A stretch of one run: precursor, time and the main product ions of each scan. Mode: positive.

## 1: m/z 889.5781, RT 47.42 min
strong (>30%): 871.6110 629.5759
medium (5-30%): 872.7430 845.7175 813.7151 704.4150 647.6666 606.7013 605.5930 583.3298

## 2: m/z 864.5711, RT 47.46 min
strong (>30%): 779.6252
medium (5-30%): 847.6390 846.7438 828.6278 805.4399 777.5752 766.6790 723.5470 679.4856 665.2133

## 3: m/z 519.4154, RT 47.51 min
strong (>30%): 502.5126 501.3868 483.5423 461.3595 459.4243
medium (5-30%): 477.2570 448.0341 405.3354 391.3773 281.0545

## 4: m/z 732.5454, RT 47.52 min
strong (>30%): 183.9992
medium (5-30%): 186.0525 184.9972
weak (<5%): 716.4563 714.1737 697.5302 496.3407 483.4964

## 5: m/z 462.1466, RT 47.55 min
strong (>30%): 430.0885 360.0288 359.0262 342.0187 149.0449
medium (5-30%): 341.0154 300.9442 297.8049 155.1312

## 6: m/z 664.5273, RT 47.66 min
strong (>30%): 184.0126
medium (5-30%): 621.6255 608.3925 345.1713 327.2139
weak (<5%): 647.4352 603.5713 552.5833 401.2773 185.0042

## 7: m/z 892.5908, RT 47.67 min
strong (>30%): 874.7373 709.6732 287.0274
medium (5-30%): 875.7124 869.5361 848.4465 833.7432 807.7698 747.6757 679.5198

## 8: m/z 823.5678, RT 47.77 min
strong (>30%): 808.7207 807.2632 805.7800 791.6979 766.2571 762.3921 725.7269 651.7651 569.2177 459.2496

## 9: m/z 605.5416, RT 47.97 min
strong (>30%): 343.2733 342.2710 341.3011 265.2452
medium (5-30%): 549.3326 531.6018 530.7291 321.2818 267.3266 266.1727

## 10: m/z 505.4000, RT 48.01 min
strong (>30%): 496.7927 488.2833 487.4337 462.4118 447.4716 445.2723 363.4171 266.2151 265.2042
medium (5-30%): 473.4545

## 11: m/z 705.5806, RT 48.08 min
strong (>30%): 184.0730
medium (5-30%): 186.0774 185.0766
weak (<5%): 124.9997

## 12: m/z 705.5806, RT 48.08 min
strong (>30%): 184.9895 183.9923
medium (5-30%): 687.6080 186.0000

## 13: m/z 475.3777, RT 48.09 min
strong (>30%): 317.2549 307.2165
medium (5-30%): 457.1779 453.4895 440.4550 439.5251 415.3519 335.7721 303.2047 289.1059

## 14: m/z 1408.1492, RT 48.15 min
strong (>30%): 888.6708 887.7046 886.7157 705.6517 704.6421 703.6501
weak (<5%): 718.6653 717.6842 686.7322 685.5964

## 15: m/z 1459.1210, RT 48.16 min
strong (>30%): 939.6533 756.5660 703.7427
medium (5-30%): 938.7012 770.6217
weak (<5%): 859.7430 754.7092 717.7817 702.9767

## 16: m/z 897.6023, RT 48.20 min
strong (>30%): 879.7876 862.6201 861.6040 838.7061 767.4749 712.7587 690.7275 637.8297 281.1739 277.2594

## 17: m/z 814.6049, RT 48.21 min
strong (>30%): 779.0852 755.5552 754.4115 716.5111 577.5084 574.0543 520.5065 503.3705 184.0448
medium (5-30%): 457.2323

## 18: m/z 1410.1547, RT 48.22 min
strong (>30%): 184.0730
medium (5-30%): 186.0773 185.0767
weak (<5%): 1298.2736 1297.7725 124.9995 98.9843

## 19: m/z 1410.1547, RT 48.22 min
strong (>30%): 890.7056 889.7302 888.7609 706.6393 705.6701 704.6575
medium (5-30%): 887.7551 886.7842 707.6523 703.6818

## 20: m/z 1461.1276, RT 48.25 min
strong (>30%): 940.6790 939.7462 757.6185 756.5984 704.6729 703.6661
medium (5-30%): 941.6829 771.7307 770.6702 758.7343

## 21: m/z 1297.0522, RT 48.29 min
strong (>30%): 184.0731
medium (5-30%): 594.4847 104.1071
weak (<5%): 124.9998

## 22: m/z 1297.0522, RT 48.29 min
strong (>30%): 777.5809 703.7123 594.5624
medium (5-30%): 1218.6847 1213.6309 806.7924 608.6371 576.5985
weak (<5%): 718.8163 626.7233

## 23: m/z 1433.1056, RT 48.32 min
strong (>30%): 913.5844 730.5581 703.6333
medium (5-30%): 1081.5663 744.5905
weak (<5%): 1173.1935 728.6338 727.6949 726.6484 685.5932

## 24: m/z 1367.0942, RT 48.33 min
strong (>30%): 847.6548 703.5929 664.5704
medium (5-30%): 886.7507 678.6052
weak (<5%): 846.6692 717.6997 704.3890

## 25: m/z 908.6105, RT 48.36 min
strong (>30%): 389.0336 329.9601 328.9588
medium (5-30%): 707.4631 695.4592 407.0455 390.0345 388.0316 330.9612 184.0728

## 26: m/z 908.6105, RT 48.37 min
strong (>30%): 849.6230
medium (5-30%): 890.9369 850.6627 848.7620 725.6086 429.1955 390.0808 389.0859 388.0730 330.0125

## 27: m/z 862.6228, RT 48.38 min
strong (>30%): 844.6285 677.5857
medium (5-30%): 845.3240 803.6991 520.6196
weak (<5%): 819.6420 682.6456 679.6201 538.5865 502.4816

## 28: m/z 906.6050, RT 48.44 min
strong (>30%): 848.5461 626.4435
medium (5-30%): 865.7197 847.8971 808.8452 807.1285 703.7144 620.5275 429.3417 355.1887

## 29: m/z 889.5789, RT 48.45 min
strong (>30%): 871.6316 629.7045
medium (5-30%): 853.7021 704.8146 628.8091 605.4874 565.5560 549.3302 405.3053 363.3122

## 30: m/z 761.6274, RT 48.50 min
strong (>30%): 703.6809 576.5776 184.0033
medium (5-30%): 761.6366 743.6063 702.6562 663.5917 604.5654 185.0407
weak (<5%): 575.6481

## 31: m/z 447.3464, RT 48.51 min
strong (>30%): 307.2338 289.2055 141.1500
medium (5-30%): 431.1811 418.3891 411.4320 308.2515 264.2712 219.0245 184.0777

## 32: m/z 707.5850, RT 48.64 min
strong (>30%): 184.0732
medium (5-30%): 187.0809 186.0774 185.0768
weak (<5%): 125.0000

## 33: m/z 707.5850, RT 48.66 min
strong (>30%): 691.5054 690.5446 689.7909 688.9056 678.9836 671.4845 663.2258 648.4280 583.5327 561.6514

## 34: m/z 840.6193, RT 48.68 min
strong (>30%): 822.7560 794.1166 781.8779
medium (5-30%): 823.5728 812.6598 782.6395 588.6036 558.7308 557.2977 502.6828

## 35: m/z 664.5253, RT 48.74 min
strong (>30%): 184.0193
medium (5-30%): 621.5851 608.4839 583.6634 345.2685 343.0948 325.2139
weak (<5%): 646.6399 628.7192 552.4658

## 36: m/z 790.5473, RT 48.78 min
strong (>30%): 692.5983 605.5394
medium (5-30%): 773.5963 772.6943 731.6096 604.5696 603.6125 183.9772
weak (<5%): 649.6185 591.4552

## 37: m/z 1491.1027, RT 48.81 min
strong (>30%): 1472.3792 971.8523 970.9489 969.8788 788.6932 787.7808 786.7450 704.7245 703.7184
medium (5-30%): 1387.7108

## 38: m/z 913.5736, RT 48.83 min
strong (>30%): 895.8376 894.8136 653.6292 652.5903 282.9536
medium (5-30%): 853.5686 631.7351 630.9431 616.6278 284.0267

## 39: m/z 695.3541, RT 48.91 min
strong (>30%): 584.6457
medium (5-30%): 677.7471 597.6258 585.8215 583.9955 514.4675 462.3800 410.1749 407.2809
weak (<5%): 375.3912

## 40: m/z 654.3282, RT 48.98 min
strong (>30%): 638.3287 599.3464
medium (5-30%): 543.3145
weak (<5%): 639.3411 637.5305 636.7916 600.1812 369.2378 342.6695 283.1269

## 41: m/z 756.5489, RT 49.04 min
strong (>30%): 184.0555

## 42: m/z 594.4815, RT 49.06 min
strong (>30%): 577.2842 576.5875 551.4495 538.2760 527.3748 483.2593 407.2486 313.3084 282.0628 253.2973

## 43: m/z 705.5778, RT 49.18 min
strong (>30%): 184.0731
medium (5-30%): 185.0768 124.9998
weak (<5%): 186.0775 98.9843

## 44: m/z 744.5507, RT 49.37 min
strong (>30%): 184.0290
medium (5-30%): 685.5413
weak (<5%): 727.4316 726.5320 725.7148 684.4680

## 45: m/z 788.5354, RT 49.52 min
strong (>30%): 603.5459
medium (5-30%): 690.5709 647.6763 183.9738
weak (<5%): 770.7454 745.2399 604.4240

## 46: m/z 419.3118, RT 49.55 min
strong (>30%): 293.1574 275.1430 127.0812
medium (5-30%): 402.4075 401.3073 289.2495 149.0918
weak (<5%): 359.1030 261.1105 141.1469

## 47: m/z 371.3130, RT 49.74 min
strong (>30%): 259.1832 241.1436
medium (5-30%): 355.0660 329.0396 147.0574 129.0288
weak (<5%): 354.1876 353.2134

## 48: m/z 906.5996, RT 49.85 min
strong (>30%): 885.2456 846.6586 693.5353 649.8600 594.5331 542.5159 488.3013 470.4502 429.4685 299.1262

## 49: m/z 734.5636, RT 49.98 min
strong (>30%): 184.0485
medium (5-30%): 186.0118 185.0215

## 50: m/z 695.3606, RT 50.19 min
strong (>30%): 584.5212 571.6042
medium (5-30%): 677.7236 637.6272 597.5333 441.5103 369.3970 365.4049
weak (<5%): 582.5515 327.1864

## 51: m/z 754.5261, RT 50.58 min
strong (>30%): 696.5118 695.4896
medium (5-30%): 572.5349 571.5339

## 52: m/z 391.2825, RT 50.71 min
strong (>30%): 279.1413 261.0766 148.9794 113.0790
medium (5-30%): 167.0915
weak (<5%): 373.2965

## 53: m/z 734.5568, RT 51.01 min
strong (>30%): 183.9829
medium (5-30%): 716.6288 185.9824 184.9850
weak (<5%): 717.6434 482.4278

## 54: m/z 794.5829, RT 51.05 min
strong (>30%): 735.6554 611.5474
medium (5-30%): 758.7563 696.5850 682.7998 612.5444 538.3013 479.3180 185.1419 184.0571

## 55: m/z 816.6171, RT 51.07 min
strong (>30%): 757.6840 718.6726 631.7162 184.0281
medium (5-30%): 799.7445 798.8586 756.7052 675.5365 630.4692 603.6071

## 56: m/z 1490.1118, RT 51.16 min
strong (>30%): 758.6276 732.6157
medium (5-30%): 915.6560 772.7198 746.6383
weak (<5%): 1431.2123 941.6744 733.5143

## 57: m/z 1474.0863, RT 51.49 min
strong (>30%): 758.6969 716.6339
medium (5-30%): 772.7133 766.8141 759.7386 742.6660 741.0206 732.7667 715.6504 714.6755

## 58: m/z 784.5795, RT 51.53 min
strong (>30%): 725.6239 184.0874
medium (5-30%): 724.4685 575.6497 522.3621 503.2086 502.3683 501.4034 477.2157 365.1211

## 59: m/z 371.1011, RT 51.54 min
strong (>30%): 355.1248
medium (5-30%): 353.2923 283.3147 281.0397
weak (<5%): 332.8557 282.0675

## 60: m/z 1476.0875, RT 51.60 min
strong (>30%): 941.7417 759.6380 758.7019 718.6349 717.6453 716.7258
medium (5-30%): 942.7008 760.6583 743.7983 732.7711

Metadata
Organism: Homo sapiens
MS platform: LTQ Orbitrap Velos
Material: cultured lung cells, lipid extract
Time: 48 h
Method: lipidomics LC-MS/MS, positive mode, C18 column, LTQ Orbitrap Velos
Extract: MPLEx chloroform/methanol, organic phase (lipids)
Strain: Calu-3
Treatment: mock infection
Project: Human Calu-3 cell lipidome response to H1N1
